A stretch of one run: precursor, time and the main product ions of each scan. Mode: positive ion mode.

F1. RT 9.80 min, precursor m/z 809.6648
137.135  12; 179.003  14; 186.120  11; 194.132  11; 198.998  19; 213.012  12; 227.022  11; 229.001  11; 268.092  12; 342.773  11; 345.214  11; 351.223  12; 391.311  11; 415.292  11; 431.155  14; 435.355  12; 441.293  16; 473.283  11; 506.332  12; 568.867  11; 585.410  18; 641.426  13; 722.971  11; 769.666  57; 770.663  20; 771.656  19; 807.686  20; 809.662  100

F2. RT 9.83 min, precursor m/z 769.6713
164.983  10; 166.986  5; 179.002  24; 180.980  18; 182.998  7; 194.995  33; 196.004  6; 196.979  8; 197.011  20; 198.016  5; 198.990  13; 210.993  14; 213.005  31; 214.987  14; 215.987  5; 229.001  28; 232.997  6; 247.014  10; 263.093  5; 265.079  8; 281.106  6; 283.083  6; 297.096  5; 299.081  5; 435.274  12; 436.285  5; 449.294  10; 769.672  100

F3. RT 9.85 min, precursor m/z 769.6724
164.986  12; 179.001  33; 180.001  6; 180.978  9; 183.003  6; 194.996  27; 195.998  9; 196.972  9; 197.011  35; 198.990  20; 210.991  19; 211.991  8; 213.006  39; 214.985  15; 217.001  7; 225.043  7; 229.002  56; 232.996  13; 247.013  24; 265.074  7; 267.090  10; 269.089  6; 281.102  20; 283.085  7; 435.281  8; 436.282  7; 449.291  8; 769.672  100

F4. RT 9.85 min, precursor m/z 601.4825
111.112  12; 164.982  19; 179.003  18; 180.981  32; 182.975  21; 194.997  47; 195.022  18; 196.000  13; 197.010  69; 198.994  18; 199.984  17; 210.989  26; 213.007  52; 214.990  55; 228.020  13; 229.001  84; 232.997  13; 247.013  17; 249.076  16; 267.093  20; 281.107  21; 282.109  16; 283.109  13; 317.092  15; 355.146  13; 517.390  15; 599.418  13; 601.482  100

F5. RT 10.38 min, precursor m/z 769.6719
164.985  16; 178.998  21; 180.980  18; 182.996  9; 192.978  10; 194.996  47; 197.011  43; 198.992  29; 199.994  9; 210.990  33; 213.006  39; 214.007  10; 214.989  29; 229.002  68; 229.999  12; 231.010  10; 233.001  13; 247.013  20; 249.008  9; 251.055  10; 267.087  21; 281.102  17; 283.269  10; 297.101  11; 435.274  17; 436.278  12; 449.295  17; 769.673  100

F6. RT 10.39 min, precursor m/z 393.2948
101.057  17; 131.165  19; 134.095  100; 149.022  18; 153.022  22; 158.955  21; 167.998  22; 168.083  19; 189.107  22; 201.138  17; 214.223  23; 229.072  21; 269.164  19; 281.172  26; 281.203  18; 282.232  26; 303.196  25; 313.324  18; 322.242  20; 323.258  23; 325.245  21; 332.342  20; 336.268  20; 345.169  22; 349.203  21; 351.071  19; 391.258  22; 393.294  23

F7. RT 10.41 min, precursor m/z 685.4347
109.101  10; 148.000  7; 228.952  7; 241.148  7; 251.131  12; 265.180  7; 272.261  7; 281.113  8; 299.063  8; 314.317  8; 317.260  7; 327.068  9; 341.015  8; 379.252  7; 383.243  8; 385.741  13; 430.314  7; 441.207  7; 490.397  8; 495.405  10; 535.458  10; 555.397  8; 611.859  7; 626.461  6; 665.452  7; 667.494  7; 669.601  7; 685.435  100

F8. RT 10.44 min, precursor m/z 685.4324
117.089  5; 218.912  7; 229.093  7; 239.093  5; 247.205  6; 251.181  5; 252.153  6; 293.213  5; 355.064  4; 363.012  5; 385.175  6; 417.247  5; 431.064  6; 441.198  5; 447.290  6; 469.308  5; 483.413  5; 498.287  5; 510.735  5; 526.375  7; 603.396  5; 619.509  5; 640.450  6; 655.458  5; 665.436  6; 665.474  8; 683.905  5; 685.434  100

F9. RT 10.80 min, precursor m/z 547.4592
90.976  43; 101.069  74; 105.070  59; 215.094  34; 228.997  35; 258.123  30; 263.155  49; 268.966  31; 298.351  100; 313.286  48; 322.273  32; 333.351  34; 372.152  28; 381.153  39; 437.890  49; 469.378  31; 477.427  39; 483.563  35; 487.435  30; 491.371  41; 496.137  47; 507.332  28; 544.430  56; 545.360  23; 545.396  46; 545.432  26; 545.485  36; 545.554  53

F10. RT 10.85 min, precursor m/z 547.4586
101.071  100; 102.075  23; 110.102  21; 121.070  43; 138.073  24; 141.990  25; 145.043  20; 216.920  23; 232.000  25; 273.141  22; 288.156  22; 298.350  42; 299.349  23; 325.270  25; 351.261  17; 389.146  22; 405.146  29; 440.005  19; 446.736  18; 492.428  18; 501.896  25; 510.322  31; 518.895  20; 534.722  23; 541.034  20; 544.443  22; 545.401  40; 545.494  33

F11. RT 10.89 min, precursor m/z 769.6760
99.081  10; 179.004  14; 180.984  14; 186.128  15; 194.996  17; 195.991  10; 197.013  24; 197.982  11; 198.013  31; 198.989  26; 210.995  22; 213.004  41; 214.007  10; 214.988  45; 229.002  54; 231.014  12; 232.992  12; 247.011  13; 250.080  11; 264.096  11; 265.074  12; 267.087  28; 281.109  15; 282.104  10; 297.099  20; 439.876  10; 766.646  13; 769.674  100

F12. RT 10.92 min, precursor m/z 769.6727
137.138  12; 149.129  20; 164.987  16; 179.000  51; 194.999  34; 195.997  14; 196.978  22; 197.011  39; 198.994  20; 210.990  25; 211.994  14; 213.006  34; 214.986  30; 216.986  11; 228.999  80; 230.002  24; 232.999  13; 240.057  11; 247.013  31; 248.056  12; 267.090  20; 281.110  32; 283.078  15; 435.281  21; 436.271  15; 449.295  20; 732.001  11; 769.670  100

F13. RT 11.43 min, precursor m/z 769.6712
103.009  12; 179.001  20; 180.980  17; 182.977  13; 194.997  27; 195.995  10; 196.974  18; 197.013  21; 198.994  13; 199.995  12; 210.996  19; 213.008  30; 214.990  19; 216.999  12; 228.999  49; 230.006  33; 233.994  11; 265.077  21; 267.096  11; 268.092  11; 280.028  11; 281.103  28; 285.097  10; 297.100  19; 435.272  14; 617.389  11; 755.781  12; 769.668  100

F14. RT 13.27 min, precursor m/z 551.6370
97.101  17; 215.086  13; 225.056  12; 252.126  16; 259.204  10; 299.343  8; 352.351  11; 440.391  11; 484.369  13; 549.424  8; 549.513  8; 551.630  100

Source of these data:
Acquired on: maXis
Sample: method: maXis, positive mode; dose: 1nM; run type: standard; material: 137 standards mixture
Title: 137 Standards maXis No Background Positive
MassIVE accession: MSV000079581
